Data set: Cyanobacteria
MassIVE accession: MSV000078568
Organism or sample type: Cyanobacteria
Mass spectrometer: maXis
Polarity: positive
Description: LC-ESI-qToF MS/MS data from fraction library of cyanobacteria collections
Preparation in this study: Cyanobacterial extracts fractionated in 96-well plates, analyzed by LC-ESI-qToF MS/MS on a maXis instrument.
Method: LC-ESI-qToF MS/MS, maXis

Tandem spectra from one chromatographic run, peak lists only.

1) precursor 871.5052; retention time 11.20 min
          m/e intensity [%]
      217.104             4
      226.950             5
      265.965             3
      362.921             5
      430.913             2
      438.500             9
      439.510             2
      441.291            10
      442.298             4
      455.310            10
      456.317             4
      459.223             2
      487.239             2
      498.911             3
      533.253            25
      534.257             9
      535.253             4
      543.222             2
      562.258             3
      566.296             2
      584.455             2
      592.265            41
      593.274           100
      594.277            40
      595.280             9
      634.876             3
      868.516             2
      869.561             3

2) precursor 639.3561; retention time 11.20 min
          m/e intensity [%]
      108.079            47
      122.095            45
      162.056            41
      173.093            39
      193.089            40
      197.977            49
      199.101            45
      226.951            82
      230.107            38
      238.003            43
      269.168            38
      283.257           100
      313.332            41
      385.232            39
      458.947            41
      531.475            57
      554.292            53
      555.463            41
      569.313            56
      574.383            41
      594.599            42
      606.379            42
      614.736            53
      619.620            65
      621.513            53
      637.197            46
      637.425            85
      637.654            53

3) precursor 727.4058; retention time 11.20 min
          m/e intensity [%]
       97.099            21
      122.018            19
      150.126            21
      151.037            19
      152.061            20
      154.084            22
      158.963            32
      226.945            33
      258.113            20
      290.137            24
      305.138            24
      320.860            22
      339.187            21
      370.329            22
      420.808            24
      430.912            20
      439.337            20
      469.282            24
      508.968            24
      581.270            22
      593.285            21
      661.383            22
      662.464            21
      685.427            42
      686.431            20
      704.523            19
      724.466           100
      725.474            54

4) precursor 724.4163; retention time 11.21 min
          m/e intensity [%]
      130.097            35
      135.004            27
      156.111            28
      158.963            28
      162.046            27
      185.886            27
      208.060            38
      222.069            31
      226.947            98
      230.125            33
      234.084            29
      269.109            28
      291.231            27
      339.191            52
      362.927            27
      387.210            31
      405.169            34
      408.440            28
      422.892            28
      466.242            27
      587.205            42
      618.377            29
      650.412            28
      660.815            27
      685.434           100
      686.445            58
      687.449            31
      722.490            34

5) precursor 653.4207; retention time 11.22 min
          m/e intensity [%]
       91.071             4
      107.082             4
      110.057             3
      111.113             3
      122.095            19
      123.102             3
      158.961             7
      181.158           100
      182.161            16
      183.164             6
      214.063             4
      226.952             8
      245.000             3
      297.205            45
      298.206            11
      337.077             3
      362.878             3
      362.921             5
      375.243             3
      412.234             8
      485.777             3
      555.333             4
      594.434            23
      595.432             8
      596.435             5
      628.423             3
      650.442             4
      651.438             3

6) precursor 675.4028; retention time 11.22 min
          m/e intensity [%]
      181.158            20
      226.949            18
      253.179             8
      257.096            11
      258.274             8
      275.198             9
      297.203            49
      298.207            13
      319.183            26
      320.216            17
      332.236             8
      352.896             8
      361.250            15
      362.245             8
      362.926             8
      366.290             8
      381.217             9
      422.210            39
      463.173             9
      595.445             8
      616.416           100
      617.423            57
      618.425            18
      640.390            10
      641.805             9
      672.442            10
      672.556            15
      673.465             9

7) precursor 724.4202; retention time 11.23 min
          m/e intensity [%]
      133.984            38
      135.080            38
      158.960            35
      205.123            37
      215.761            44
      217.195            34
      226.950           100
      229.125            40
      252.105            37
      273.228            33
      298.753            39
      301.192            39
      304.159            46
      317.924            34
      371.291            33
      374.160            35
      480.272            76
      484.274            36
      545.266            34
      573.374            33
      639.413            39
      685.431            43
      720.483            46
      720.814            40
      721.476            89
      721.926            39
      722.419            45
      722.481            92

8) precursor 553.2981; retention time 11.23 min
          m/e intensity [%]
      122.093             4
      155.064             4
      171.068             5
      265.962             5
      280.894             5
      298.347             6
      308.889             5
      309.124             5
      442.227             8
      463.443             6
      468.339             5
      497.019             5
      497.276           100
      497.325             5
      498.283            43
      499.287            12
      500.285             5
      518.249             5
      539.305             5
      546.423             7
      548.010             5
      550.318             5
      550.627            17
      551.079             6
      551.351            40
      551.412            10
      551.626             5
      553.296             8

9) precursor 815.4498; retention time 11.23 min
          m/e intensity [%]
      132.991            61
      174.087            53
      203.147            60
      226.150            57
      226.956            67
      261.150            58
      291.938            53
      301.154            72
      313.198            66
      319.978            59
      336.924            70
      350.948            52
      357.230            65
      385.240            52
      392.877            52
      420.821            53
      455.317            65
      490.873            58
      507.301            53
      515.894            59
      518.158            65
      540.893            58
      543.933            54
      730.402            58
      745.781            59
      749.572            67
      813.519           100
      813.792            57

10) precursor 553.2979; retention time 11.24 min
          m/e intensity [%]
      140.079             3
      158.961             3
      167.184             3
      215.049             3
      231.138             3
      247.110             3
      333.950             3
      351.034             3
      353.267             2
      359.222             2
      415.512             3
      442.217             6
      473.416             3
      492.545             3
      497.277           100
      497.659             3
      498.282            37
      499.286             8
      500.287             6
      509.360             3
      535.392             3
      550.317             3
      550.415             3
      550.483             3
      550.627            12
      551.037             3
      551.355            42
      551.629             7

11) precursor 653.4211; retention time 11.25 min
          m/e intensity [%]
      111.116             9
      121.102             8
      122.095            35
      123.102             9
      158.966            19
      181.158           100
      182.160            16
      214.072            30
      224.130             9
      226.948            17
      235.136            10
      245.106             9
      272.196             9
      297.206            35
      298.212            15
      361.114             8
      380.188             9
      447.905            12
      448.110             9
      514.248             9
      584.278            11
      594.433            26
      595.444            17
      620.929             9
      650.458            13
      651.248            12
      651.454            10
      653.420            24

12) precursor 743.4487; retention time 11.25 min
          m/e intensity [%]
      150.122            35
      158.968            35
      161.095            35
      177.132            38
      195.068            35
      216.929            40
      226.951            45
      245.193            44
      251.079            36
      265.961            57
      317.190            35
      333.958            43
      355.244            35
      430.909            79
      461.334            40
      464.267            38
      469.923            82
      507.158            35
      631.374            64
      632.384            41
      657.465            59
      676.466            37
      681.516            35
      701.508            35
      702.498            51
      739.486            63
      740.422            39
      741.478           100

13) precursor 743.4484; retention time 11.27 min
          m/e intensity [%]
      130.163            25
      185.112            26
      193.164            25
      226.949           100
      302.219            32
      315.114            30
      329.114            29
      333.246            25
      349.136            25
      362.930            37
      408.256            28
      426.251            28
      441.295            34
      469.928            35
      471.946            29
      537.919            34
      540.885            26
      559.336            28
      599.317            28
      601.525            25
      609.796            28
      631.385            53
      705.947            26
      740.481            47
      741.388            41
      741.453            38
      741.490            53
      741.600            41

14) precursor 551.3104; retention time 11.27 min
          m/e intensity [%]
      122.091            45
      130.159            55
      234.146            30
      234.188            26
      243.123            32
      252.269            30
      262.149            43
      265.957            38
      284.131            25
      285.126            28
      362.939            32
      389.270            29
      393.194            31
      395.129            24
      427.275            24
      437.219            29
      441.226            32
      462.370            27
      481.265            61
      482.261            41
      497.278           100
      498.279            30
      503.236            26
      505.359            26
      533.332            36
      548.277            27
      548.363            33
      548.400            41

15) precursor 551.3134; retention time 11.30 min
          m/e intensity [%]
      147.008            49
      191.082            47
      213.008            44
      214.119            48
      215.093            44
      215.148            48
      226.951            41
      262.136            51
      278.934            43
      283.318            47
      283.927            46
      284.113            54
      292.296            51
      294.217            46
      311.146            43
      349.266            44
      415.922            40
      417.762            59
      464.520            45
      481.263           100
      483.168            40
      484.306            43
      497.271            40
      533.415            43
      548.619            40
      549.283            45
      549.347            53
      549.489            41

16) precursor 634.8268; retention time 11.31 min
          m/e intensity [%]
      116.101            10
      158.963            64
      163.099            10
      191.098            11
      214.116            10
      226.186            11
      226.951           100
      271.069            10
      287.202            11
      349.206            10
      352.180            11
      355.102            10
      361.236            13
      362.924            49
      364.928            11
      382.283            14
      430.915            40
      431.921             9
      440.227            10
      474.227            12
      498.896            27
      525.280            12
      561.297            12
      569.314            20
      598.918            11
      632.451            10
      632.521            11
      632.726            11

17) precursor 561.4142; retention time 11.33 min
          m/e intensity [%]
      123.120            17
      137.137            17
      145.063            16
      160.067            17
      226.958            36
      252.782            21
      275.103            17
      320.220           100
      321.224            37
      343.855            16
      377.003            23
      415.197            16
      427.888            16
      447.219            18
      469.321            21
      481.408            19
      483.270            16
      506.586            19
      515.419            22
      529.311            23
      556.555            17
      558.370            17
      558.481            17
      558.564            32
      559.318            19
      559.391            41
      559.566            21
      559.614            17

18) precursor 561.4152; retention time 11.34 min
          m/e intensity [%]
      105.070            18
      122.098            19
      132.082            16
      221.140            15
      234.033            15
      270.981            14
      275.278            17
      301.269            16
      315.157            20
      318.175            18
      320.215           100
      320.274            15
      330.842            15
      423.942            15
      424.274            14
      434.245            17
      456.829            16
      489.285            14
      494.425            14
      506.562            16
      514.990            17
      517.253            16
      552.375            17
      558.340            16
      558.560            25
      559.376            29
      559.438            27
      559.552            35

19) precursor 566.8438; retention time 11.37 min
          m/e intensity [%]
      158.963            46
      201.055            18
      207.135            18
      226.953            94
      227.958            18
      268.298            18
      287.125            18
      294.939            55
      295.937            20
      297.105            18
      309.835            18
      362.927           100
      430.921            44
      431.129            20
      431.919            26
      432.862            18
      434.237            20
      439.318            18
      492.511            18
      498.246            21
      498.908            20
      525.422            18
      546.574            18
      562.333            19
      563.306            29
      563.370            27
      563.486            19
      564.028            19

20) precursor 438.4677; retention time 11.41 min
          m/e intensity [%]
      135.081            48
      143.048            38
      165.005            42
      172.111            42
      214.252            81
      226.953            37
      243.279            36
      300.986            49
      301.121            39
      306.900            48
      313.118            40
      318.859            55
      357.269            42
      369.171            49
      371.164           100
      403.395            38
      436.248            49

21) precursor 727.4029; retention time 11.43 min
          m/e intensity [%]
      129.987            22
      167.082            21
      178.018            21
      282.950            23
      287.179            20
      341.094            20
      376.247            19
      385.148            20
      385.296            21
      467.259            27
      476.225            21
      500.220            23
      501.248            21
      512.257            22
      539.148            21
      557.461            19
      574.405            20
      624.103            22
      637.176            41
      639.173            21
      657.360            27
      667.173            32
      678.379            19
      685.432           100
      686.436            36
      711.224            28
      713.219            21
      724.520            19

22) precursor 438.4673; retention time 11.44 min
          m/e intensity [%]
      111.118            46
      149.020            40
      150.127            40
      158.963            45
      165.018            47
      174.106            48
      187.232            46
      204.019            42
      221.767            42
      225.890            39
      232.089            42
      234.993            47
      253.152            41
      264.981            42
      265.950            46
      295.262            40
      300.979            62
      333.184            46
      357.287            40
      371.162           100
      372.165            55
      374.165            42
      385.362            48
      391.184            49
      394.097            46
      395.952            43
      404.298            40
      436.246            50

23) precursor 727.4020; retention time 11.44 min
          m/e intensity [%]
      138.056            18
      165.095            18
      216.929            21
      226.953            29
      267.988            18
      317.977            20
      334.125            18
      364.332            21
      458.199            18
      466.236            20
      475.284            23
      481.276            18
      508.418            21
      509.302            20
      563.149            19
      586.261            29
      589.421            25
      592.817            22
      637.196            28
      659.641            21
      668.038            19
      685.431           100
      686.455            46
      686.538            18
      687.458            32
      711.215            31
      724.635            23
      725.522            21

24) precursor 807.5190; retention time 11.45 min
          m/e intensity [%]
      158.963            10
      226.949            16
      226.980            11
      291.184             9
      362.257             9
      362.932            12
      371.725            11
      372.239            10
      390.260            58
      391.256            14
      464.858             9
      523.307            10
      533.277            17
      535.192             9
      538.947            10
      551.345           100
      552.352            41
      553.348            20
      554.373             9
      572.231             9
      590.393             9
      605.885            11
      625.290            10
      669.164            10
      676.467             9
      723.301            10
      805.047             9
      805.459            10

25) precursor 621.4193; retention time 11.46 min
          m/e intensity [%]
      139.035            40
      166.054            30
      172.111            29
      211.055            60
      256.002            30
      257.098            30
      278.143            32
      283.277            29
      299.276            31
      307.223            30
      309.171            56
      317.154            34
      323.178            34
      338.035            47
      340.222            53
      352.898            40
      362.926            28
      362.999            28
      417.350            28
      477.341            74
      478.416            35
      547.404            65
      554.901            28
      603.460            69
      617.893            35
      619.402           100
      619.452            57
      619.514            34

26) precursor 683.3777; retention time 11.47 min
          m/e intensity [%]
      146.095            42
      171.073            52
      247.138            47
      255.127            44
      278.153            48
      284.269            44
      305.145            70
      313.174            54
      354.269            47
      367.292            41
      418.200            42
      431.272            41
      447.897            48
      471.431            53
      483.394            85
      538.776            54
      547.181            42
      598.342            60
      599.335            45
      611.373            44
      614.374            42
      626.897            54
      639.468            55
      665.442            47
      679.398            53
      680.449           100
      680.586            49
      681.614            45

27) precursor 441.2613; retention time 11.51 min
          m/e intensity [%]
       89.891            10
      157.110            15
      197.969            16
      200.950            14
      215.256            10
      232.981            17
      247.129            13
      265.963            11
      275.105            14
      302.226            10
      315.248            11
      315.923            10
      362.875            11
      371.165            17
      375.162            10
      382.334            10
      394.279            11
      399.243             9
      438.208            10
      438.240            18
      438.501           100
      438.722            10
      439.239            21
      439.353            13
      439.504            79

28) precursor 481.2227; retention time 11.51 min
          m/e intensity [%]
      127.146            39
      174.119            41
      193.194            54
      226.085            40
      243.943            42
      251.165            42
      272.036            36
      280.138            51
      289.094            35
      308.338            34
      348.267            53
      349.980            35
      361.013            45
      394.129            45
      413.212            37
      413.256            38
      433.306            50
      433.352            33
      435.361            32
      437.383            35
      439.401            35
      441.307            88
      442.299           100
      462.502            38
      466.207            44
      478.535            47
      478.779            50
      479.244            76

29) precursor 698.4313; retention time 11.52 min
          m/e intensity [%]
      126.061            18
      139.167            19
      158.962            44
      173.083            20
      190.109            19
      205.092            20
      226.951           100
      227.961            18
      281.145            18
      294.943            38
      311.296            43
      362.923            28
      371.165            21
      394.358            19
      430.910            52
      433.288            19
      447.260            19
      471.329            18
      498.901            21
      516.232            18
      566.893            35
      589.060            19
      634.873            19
      663.900            18
      677.762            21
      695.994            22
      696.494            30
      696.651            53

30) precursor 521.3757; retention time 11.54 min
          m/e intensity [%]
       95.085            67
      151.148            64
      168.125            65
      184.891            67
      189.165            67
      206.120            61
      239.926            64
      253.083           100
      254.274            79
      270.280            74
      305.188            67
      320.873            65
      357.277            58
      435.324            62
      455.307            91
      456.306            61
      473.388            64
      475.312            70
      480.345            73
      481.360            59
      483.397            62
      505.299            61
      518.393            88
      518.849            61
      519.356            65
      519.409            70
      519.556            68
      519.805            62

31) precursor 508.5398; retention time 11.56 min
          m/e intensity [%]
       98.069            38
      151.150            37
      183.103            38
      212.080            40
      226.960            33
      253.212            38
      254.289           100
      256.306            44
      260.116            37
      284.300            33
      305.177            56
      327.197            34
      346.183            33
      375.194            36
      420.349            39
      436.961            34
      437.245            41
      439.139            59
      439.314            49
      441.302            60
      469.336            44
      471.100            33
      475.298            36
      477.309            45
      505.252            33
      505.516            33
      506.408            42
      506.778            34

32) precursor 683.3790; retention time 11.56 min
          m/e intensity [%]
      115.107            36
      226.958           100
      257.144            34
      294.948            33
      311.336            42
      362.919            38
      366.301            35
      394.987            43
      399.214            40
      400.260            39
      427.300            34
      429.231            50
      434.278            36
      447.900            38
      467.290            38
      482.937            36
      501.275            38
      519.397            36
      538.583            37
      546.797            42
      547.383            34
      613.330            41
      640.961            34
      650.917            34
      679.460            89
      681.265            41
      681.394            35
      681.474            45

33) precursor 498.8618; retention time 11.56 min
          m/e intensity [%]
      147.059             7
      158.964            16
      175.100             8
      209.058             8
      226.951           100
      244.226             8
      280.172             7
      294.935            10
      298.981             7
      362.922            26
      418.368             7
      429.214             8
      433.218             7
      454.408             9
      455.313            18
      456.387             8
      456.434            15
      458.947             7
      463.774             8
      468.792             8
      495.332             7
      495.573             7
      495.833             7
      496.267             9
      496.319            12
      496.393            11
      496.531             7
      496.568             7

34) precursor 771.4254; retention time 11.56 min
          m/e intensity [%]
      158.964            50
      171.084            15
      183.141            17
      226.951           100
      227.952            23
      313.132            17
      326.194            15
      330.217            21
      335.250            15
      338.171            14
      404.914            15
      430.703            15
      430.909            24
      460.273            15
      472.915            21
      481.373            16
      498.902            44
      565.101            15
      566.885            32
      615.464            17
      634.875            21
      673.439            19
      701.375            14
      703.370            19
      768.531            16
      769.427            19
      769.494            24
      769.589            22

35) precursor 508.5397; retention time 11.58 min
          m/e intensity [%]
      127.032            34
      171.063            39
      185.889            35
      256.292            46
      257.266            45
      261.134            32
      271.320            45
      301.175            38
      329.081            32
      371.164            32
      381.187            37
      392.190            39
      421.372            32
      423.228            33
      427.228            36
      437.236           100
      438.228            32
      438.279            35
      439.142            32
      441.301            61
      442.298            39
      460.291            36
      462.257            33
      467.323            37
      483.757            35
      493.481            34
      496.474            51
      505.286            35

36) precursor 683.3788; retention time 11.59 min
          m/e intensity [%]
      121.112            61
      136.111            40
      136.957            49
      150.129            43
      165.084            44
      172.079            48
      226.951           100
      237.114            53
      271.042            40
      290.139            40
      299.289            39
      301.724            60
      327.873            42
      356.264            41
      366.301            41
      419.234            40
      433.263            46
      447.899            40
      453.385            41
      519.363            43
      613.327            41
      639.564            41
      650.421            41
      658.950            41
      679.476            42
      680.440            40
      681.411            62
      681.461            53

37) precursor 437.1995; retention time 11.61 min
          m/e intensity [%]
      172.113            46
      173.075            57
      184.887            51
      195.126            53
      214.996            62
      222.132            67
      242.289            84
      279.273            68
      301.173           100
      362.177            53
      371.175            42
      392.987            54
      404.157            64
      406.219            67
      434.287            96
      435.221            92
      435.287            51
      435.339            46

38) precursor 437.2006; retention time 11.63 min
          m/e intensity [%]
       92.859            40
      141.013            34
      163.106            34
      181.955            30
      197.977            44
      226.949            84
      227.961            39
      256.155            30
      263.234            33
      293.150            38
      294.936            42
      301.179            63
      302.984            33
      310.995            33
      317.085            31
      320.869            60
      352.956            33
      371.156            38
      381.917            32
      402.950            31
      416.348            31
      433.134            33
      434.199            32
      434.295           100
      435.163            33
      435.220            44
      435.287            44
      435.364            48

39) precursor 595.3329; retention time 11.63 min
          m/e intensity [%]
      103.073            53
      150.122            51
      158.967            51
      165.084            57
      173.130            48
      185.889            48
      194.113            48
      226.946            87
      252.876            48
      282.313            57
      285.141            64
      309.166            72
      312.294            54
      313.181            57
      315.138            48
      320.865            63
      361.685            54
      362.925            61
      370.238            49
      491.875            52
      525.290           100
      527.402            53
      584.904            60
      592.168            59
      592.342            93
      592.657            52
      593.366            49
      593.699            58

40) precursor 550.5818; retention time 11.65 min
          m/e intensity [%]
      149.097            49
      156.072            42
      158.968            46
      202.088            47
      226.948            44
      228.234            39
      240.262            40
      247.204            38
      257.277            46
      282.305            70
      299.341            75
      305.159            40
      344.057            51
      345.890            39
      372.246            38
      441.313            51
      480.294            41
      481.269           100
      482.257            49
      491.345            40
      502.874            39
      505.524            39
      513.459            44
      547.284            43
      547.349            51
      547.616            41
      548.367            40
      548.580            42

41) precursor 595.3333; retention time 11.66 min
          m/e intensity [%]
      122.092            41
      185.079            50
      195.096            36
      226.948            61
      254.271            43
      255.284            38
      265.964            36
      282.316            73
      339.117            37
      416.048            35
      430.906            42
      456.851            35
      478.540            36
      492.550            42
      510.570            51
      520.581            42
      525.287           100
      526.354            37
      527.422            35
      548.492            39
      559.276            35
      579.423            44
      592.398            35
      592.637            47
      592.872            38
      593.288            69
      593.448            42
      593.486            61

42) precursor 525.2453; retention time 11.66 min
          m/e intensity [%]
      120.986            26
      184.977            28
      202.904            34
      226.956            35
      239.166            32
      252.874            39
      253.067            32
      263.144            26
      269.137            27
      270.280            28
      282.324            30
      305.171            28
      336.330            26
      373.231            28
      394.877            28
      403.151            29
      417.230            32
      455.304            27
      494.771            31
      522.299            26
      522.341            35
      522.481            29
      522.558            54
      522.594           100
      522.656            36
      523.255            35
      523.567            48
      523.600            39

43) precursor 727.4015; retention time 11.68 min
          m/e intensity [%]
      154.088            65
      179.101            54
      183.093            58
      201.089            46
      204.165            76
      205.084            54
      290.229            51
      338.787            46
      385.299           100
      451.192            47
      471.313            51
      498.305            59
      522.283            48
      525.807            47
      529.820            55
      547.310            47
      551.517            53
      658.673            55
      663.456            66
      680.456            64
      686.441            95
      686.510            46
      693.597            55
      708.442            53
      725.029            47
      725.477            77
      725.524            63
      725.815            47

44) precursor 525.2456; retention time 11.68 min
          m/e intensity [%]
      188.061            39
      192.027            37
      252.876            36
      258.103            37
      267.140            36
      270.277            47
      284.291            35
      298.356            39
      312.320            38
      325.308            43
      382.183            40
      385.307            43
      459.283            39
      463.283            41
      483.361            41
      485.285            43
      492.301            38
      496.845            50
      502.043            43
      507.617            42
      518.315            37
      522.564            57
      522.601           100
      523.235            39
      523.275            54
      523.309            75
      523.554            91
      523.609            63

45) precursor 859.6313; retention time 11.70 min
          m/e intensity [%]
      181.054            47
      221.113            42
      226.953            51
      240.061            45
      419.312            43
      441.299            56
      442.291            44
      449.287            55
      461.355            74
      501.353            87
      552.499            50
      573.355            50
      581.473            41
      583.887            57
      603.453            45
      611.461            46
      645.503            57
      659.518            50
      725.241            77
      757.597            42
      758.587            67
      786.616            46
      841.671            40
      855.668            43
      855.746            46
      856.760            62
      857.467            44
      857.682           100

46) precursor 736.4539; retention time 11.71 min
          m/e intensity [%]
      158.963             7
      188.038             9
      193.095             8
      245.106            10
      260.125             8
      330.143             7
      362.922            13
      382.193            13
      385.303            10
      408.698             7
      430.908            10
      433.370             8
      453.257             9
      479.266            13
      480.270           100
      481.273            35
      482.282             9
      498.896             7
      521.265             8
      529.369             8
      560.272             8
      611.358             8
      669.493            13
      732.415             8
      732.574             8
      733.434             9
      734.504            25
      734.588             8

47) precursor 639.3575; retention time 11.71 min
          m/e intensity [%]
      109.107            23
      151.030            22
      201.071            26
      217.105            22
      223.108            23
      223.129            26
      239.227            27
      268.183            24
      292.306            22
      301.172            33
      362.934            25
      363.212            28
      380.177            23
      382.055            28
      395.267            23
      410.300            22
      415.033            24
      423.306            26
      425.749            26
      437.151            23
      494.667            24
      535.387            34
      569.319           100
      591.321            29
      591.359            24
      599.409            24
      637.423            26
      637.505            35

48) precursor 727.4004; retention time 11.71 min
          m/e intensity [%]
      137.055            28
      160.011            25
      169.063            24
      169.081            30
      183.070            64
      231.102            23
      234.145            25
      237.976            25
      313.188            25
      313.272            25
      321.863            27
      337.117            26
      377.219            26
      385.194            30
      385.304            49
      391.272            27
      473.295            24
      479.387            24
      524.846            30
      526.352            28
      657.353            31
      659.410            24
      685.433            26
      698.280            32
      723.656            29
      724.407            41
      725.519           100
      725.603            26

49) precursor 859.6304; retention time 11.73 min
          m/e intensity [%]
      217.103            42
      226.950            67
      291.192            40
      377.267            39
      441.287            51
      442.299            50
      449.285           100
      450.291            39
      461.361            45
      477.316            41
      505.352            55
      515.892            37
      549.474            37
      551.507            39
      552.506            36
      562.407            38
      573.486            53
      583.865            44
      603.455            38
      604.458            38
      645.503            46
      646.508            48
      719.840            40
      755.578            46
      757.589            88
      855.775            54
      857.486            43
      857.679            92

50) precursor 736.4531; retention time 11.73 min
          m/e intensity [%]
      158.961            18
      179.054            10
      199.095            11
      218.111            13
      226.950            18
      249.150            10
      254.133            11
      286.144            10
      289.133            15
      290.146            11
      308.257            12
      384.186            10
      430.911            15
      431.918            11
      441.300            10
      445.166            11
      451.227            10
      478.261            11
      479.263            22
      480.269           100
      481.271            54
      482.283            19
      732.527            11
      732.834            18
      733.529            23
      734.230            12
      734.514            13
      734.562            13

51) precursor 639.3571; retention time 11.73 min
          m/e intensity [%]
      109.122            50
      226.949            58
      227.953            41
      265.145            43
      281.241            45
      289.905            55
      316.205            46
      329.240            41
      331.178            46
      356.046            43
      361.276            45
      363.173            48
      382.057            48
      409.353            43
      411.319            61
      418.333            72
      425.371            49
      428.310            46
      462.308            47
      484.375            44
      508.408            42
      535.399            97
      569.310           100
      577.382            43
      583.681            47
      614.392            47
      636.484            61
      637.510            80
